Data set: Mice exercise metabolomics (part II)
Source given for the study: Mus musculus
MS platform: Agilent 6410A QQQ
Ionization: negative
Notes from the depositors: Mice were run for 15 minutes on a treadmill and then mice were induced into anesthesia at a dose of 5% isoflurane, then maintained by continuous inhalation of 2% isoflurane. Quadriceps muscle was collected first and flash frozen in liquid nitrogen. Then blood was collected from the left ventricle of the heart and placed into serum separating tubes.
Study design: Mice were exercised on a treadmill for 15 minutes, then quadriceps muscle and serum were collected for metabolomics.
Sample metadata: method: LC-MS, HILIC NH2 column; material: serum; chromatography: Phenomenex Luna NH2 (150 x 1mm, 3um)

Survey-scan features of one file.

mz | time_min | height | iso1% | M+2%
260.925 | 25.10 | 1.3e3 | - | -
143.113 | 25.10 | 1.1e3 | - | -
442.872 | 25.12 | 9.1e2 | - | -
196.906 | 25.14 | 1.8e3 | - | -
311.915 | 25.14 | 1.7e3 | - | -
329.928 | 25.14 | 1.3e3 | - | -
487.287 | 25.14 | 1.0e3 | - | -
248.048 | 25.14 | 8.8e2 | - | -
209.939 | 25.15 | 2.2e3 | - | -
283.271 | 25.15 | 1.7e3 | - | -
197.813 | 25.15 | 1.6e3 | - | -
272.888 | 25.15 | 1.6e3 | - | -
255.829 | 25.15 | 1.2e3 | - | -
285.054 | 25.15 | 1.1e3 | - | -
285.105 | 25.17 | 1.6e3 | - | -
958.973 | 25.17 | 1.4e3 | - | -
274.883 | 25.17 | 1.0e3 | - | -
59.017 | 25.17 | 9.8e2 | - | -
290.907 | 25.17 | 9.1e2 | - | -
287.916 | 25.19 | 2.3e3 | - | -
155.949 | 25.19 | 2.1e3 | - | -
503.281 | 25.19 | 1.0e3 | - | -
198.957 | 25.19 | 9.7e2 | - | -
412.828 | 25.19 | 7.9e2 | - | -
335.906 | 25.20 | 2.3e3 | - | -
331.922 | 25.20 | 1.3e3 | - | -
414.880 | 25.20 | 1.1e3 | - | -
176.049 | 25.22 | 2.2e3 | - | -
261.061 | 25.22 | 1.6e3 | - | -
313.910 | 25.24 | 1.7e3 | - | -
260.922 | 25.24 | 1.4e3 | - | -
160.846 | 25.24 | 1.3e3 | - | -
329.924 | 25.24 | 1.1e3 | - | -
299.821 | 25.24 | 9.7e2 | - | -
439.882 | 25.27 | 1.0e3 | - | -
160.849 | 25.29 | 1.4e3 | - | -
289.916 | 25.29 | 1.3e3 | - | -
174.065 | 25.29 | 1.2e3 | - | -
310.910 | 25.30 | 2.3e3 | - | -
313.916 | 25.30 | 1.7e3 | - | -
518.854 | 25.32 | 1.1e3 | - | -
335.911 | 25.34 | 2.2e3 | - | -
311.915 | 25.34 | 2.0e3 | - | -
338.903 | 25.34 | 1.8e3 | - | -
260.927 | 25.34 | 1.3e3 | - | -
414.883 | 25.34 | 1.0e3 | - | -
339.039 | 25.34 | 8.6e2 | - | -
335.906 | 25.35 | 2.4e3 | - | -
209.075 | 25.35 | 9.3e2 | - | -
199.813 | 25.35 | 8.3e2 | - | -
440.879 | 25.37 | 2.0e3 | - | -
248.977 | 25.37 | 1.3e3 | - | -
274.888 | 25.37 | 1.1e3 | - | -
370.877 | 25.37 | 1.0e3 | - | -
209.070 | 25.37 | 9.2e2 | - | -
191.027 | 25.37 | 9.2e2 | - | -
249.045 | 25.39 | 2.4e3 | - | -
331.927 | 25.39 | 1.2e3 | - | -
261.064 | 25.40 | 2.1e3 | - | -
208.079 | 25.40 | 1.5e3 | - | -
248.052 | 25.40 | 9.8e2 | - | -
143.115 | 25.40 | 9.7e2 | - | -
219.853 | 25.40 | 8.5e2 | - | -
337.903 | 25.42 | 2.3e3 | - | -
255.830 | 25.42 | 1.4e3 | - | -
329.929 | 25.42 | 1.2e3 | - | -
211.937 | 25.42 | 1.2e3 | - | -
115.081 | 25.42 | 9.0e2 | - | -
157.130 | 25.44 | 1.5e3 | - | -
191.023 | 25.45 | 1.4e3 | - | -
352.862 | 25.45 | 9.8e2 | - | -
116.968 | 25.45 | 9.5e2 | - | -
59.018 | 25.45 | 9.3e2 | - | -
199.004 | 25.47 | 1.1e3 | - | -
290.907 | 25.47 | 9.2e2 | - | -
365.894 | 25.47 | 7.6e2 | - | -
249.041 | 25.49 | 2.3e3 | - | -
398.866 | 25.49 | 9.0e2 | - | -
256.240 | 25.49 | 8.5e2 | - | -
318.892 | 25.52 | 1.1e3 | - | -
441.876 | 25.54 | 9.3e2 | - | -
276.938 | 25.55 | 1.5e3 | - | -
274.885 | 25.55 | 1.1e3 | - | -
116.964 | 25.55 | 8.4e2 | - | -
440.876 | 25.57 | 1.8e3 | - | -
313.911 | 25.57 | 1.6e3 | - | -
370.871 | 25.57 | 9.0e2 | - | -
503.277 | 25.57 | 8.7e2 | - | -
339.038 | 25.57 | 8.3e2 | - | -
259.926 | 25.59 | 2.1e3 | - | -
191.023 | 25.62 | 1.1e3 | - | -
456.836 | 25.62 | 9.0e2 | - | -
214.918 | 25.64 | 2.0e3 | - | -
260.923 | 25.64 | 1.5e3 | - | -
272.889 | 25.64 | 1.5e3 | - | -
195.813 | 25.64 | 1.4e3 | - | -
325.023 | 25.64 | 1.3e3 | - | -
397.869 | 25.64 | 1.2e3 | - | -
289.912 | 25.64 | 1.1e3 | - | -
160.849 | 25.65 | 1.2e3 | - | -
287.917 | 25.67 | 2.4e3 | - | -
186.977 | 25.67 | 1.2e3 | - | -
137.940 | 25.67 | 7.8e2 | - | -
329.928 | 25.69 | 1.1e3 | - | -
191.027 | 25.69 | 9.9e2 | - | -
352.865 | 25.69 | 8.8e2 | - | -
370.878 | 25.69 | 8.5e2 | - | -
414.883 | 25.70 | 1.0e3 | - | -
274.890 | 25.70 | 9.8e2 | - | -
310.907 | 25.72 | 2.6e3 | - | -
325.027 | 25.72 | 1.1e3 | - | -
198.960 | 25.72 | 1.1e3 | - | -
261.064 | 25.74 | 1.8e3 | - | -
380.916 | 25.74 | 8.0e2 | - | -
211.939 | 25.74 | 8.0e2 | - | -
248.980 | 25.75 | 1.3e3 | - | -
162.843 | 25.75 | 1.1e3 | - | -
285.104 | 25.77 | 1.7e3 | - | -
248.050 | 25.77 | 8.4e2 | - | -
160.845 | 25.79 | 1.6e3 | - | -
199.004 | 25.79 | 7.6e2 | - | -
155.951 | 25.80 | 2.0e3 | - | -
253.023 | 25.80 | 1.1e3 | - | -
442.870 | 25.80 | 9.5e2 | 31 | -
276.937 | 25.82 | 1.7e3 | - | -
272.888 | 25.82 | 1.4e3 | - | -
194.910 | 25.82 | 1.4e3 | - | -
177.045 | 25.82 | 9.0e2 | - | -
173.082 | 25.82 | 8.8e2 | - | -
297.829 | 25.84 | 1.5e3 | - | -
143.112 | 25.84 | 1.3e3 | - | -
230.921 | 25.84 | 1.0e3 | - | -
116.968 | 25.84 | 8.2e2 | - | -
134.899 | 25.84 | 8.1e2 | - | -
332.921 | 25.85 | 2.1e3 | - | -
370.872 | 25.85 | 1.1e3 | - | -
211.937 | 25.87 | 9.6e2 | - | -
156.950 | 25.89 | 1.7e3 | - | -
212.935 | 25.89 | 8.8e2 | - | -
274.055 | 25.89 | 7.7e2 | - | -
299.825 | 25.90 | 1.1e3 | - | -
191.026 | 25.92 | 9.9e2 | - | -
263.057 | 25.92 | 8.3e2 | - | -
297.825 | 25.99 | 1.4e3 | - | -
283.268 | 26.00 | 1.7e3 | - | -
248.046 | 26.00 | 9.0e2 | - | -
339.033 | 26.00 | 8.4e2 | - | -
115.081 | 26.00 | 8.4e2 | - | -
208.075 | 26.02 | 1.7e3 | - | -
186.978 | 26.02 | 1.2e3 | - | -
177.044 | 26.02 | 1.1e3 | - | -
257.822 | 26.04 | 1.4e3 | - | -
162.842 | 26.04 | 1.1e3 | - | -
261.061 | 26.05 | 2.0e3 | - | -
474.844 | 26.07 | 1.7e3 | - | -
313.914 | 26.07 | 1.7e3 | - | -
193.059 | 26.07 | 1.3e3 | - | -
395.873 | 26.07 | 1.2e3 | - | -
272.884 | 26.09 | 1.2e3 | - | -
219.850 | 26.09 | 9.8e2 | - | -
442.873 | 26.09 | 9.7e2 | - | -
364.896 | 26.10 | 2.5e3 | - | -
249.042 | 26.10 | 2.3e3 | - | -
338.899 | 26.10 | 1.8e3 | - | -
191.023 | 26.10 | 1.0e3 | - | -
705.994 | 26.10 | 7.7e2 | - | -
880.023 | 26.12 | 8.9e2 | - | -
195.039 | 26.12 | 8.2e2 | - | -
397.869 | 26.14 | 1.2e3 | - | -
162.846 | 26.14 | 1.2e3 | - | -
290.909 | 26.14 | 9.9e2 | - | -
208.076 | 26.15 | 1.3e3 | - | -
329.927 | 26.15 | 1.1e3 | - | -
806.992 | 26.15 | 8.6e2 | - | -
331.922 | 26.17 | 1.3e3 | - | -
352.862 | 26.19 | 9.6e2 | - | -
327.024 | 26.19 | 8.5e2 | - | -
260.926 | 26.20 | 1.5e3 | - | -
143.115 | 26.20 | 1.0e3 | - | -
134.898 | 26.22 | 8.3e2 | - | -
194.941 | 26.22 | 8.3e2 | - | -
171.142 | 26.22 | 7.8e2 | - | -
274.888 | 26.24 | 1.2e3 | - | -
199.006 | 26.24 | 8.7e2 | - | -
199.808 | 26.24 | 8.0e2 | - | -
191.025 | 26.25 | 1.0e3 | - | -
364.893 | 26.27 | 2.6e3 | - | -
214.921 | 26.27 | 1.9e3 | - | -
518.857 | 26.27 | 9.8e2 | - | -
191.027 | 26.27 | 9.3e2 | - | -
318.893 | 26.27 | 8.9e2 | - | -
335.906 | 26.29 | 2.1e3 | - | -
311.913 | 26.29 | 2.0e3 | - | -
195.816 | 26.29 | 1.4e3 | - | -
253.025 | 26.29 | 9.9e2 | - | -
293.896 | 26.29 | 7.9e2 | - | -
198.957 | 26.30 | 1.0e3 | - | -
155.951 | 26.32 | 2.0e3 | - | -
248.976 | 26.32 | 1.8e3 | - | -
176.052 | 26.34 | 2.0e3 | - | -
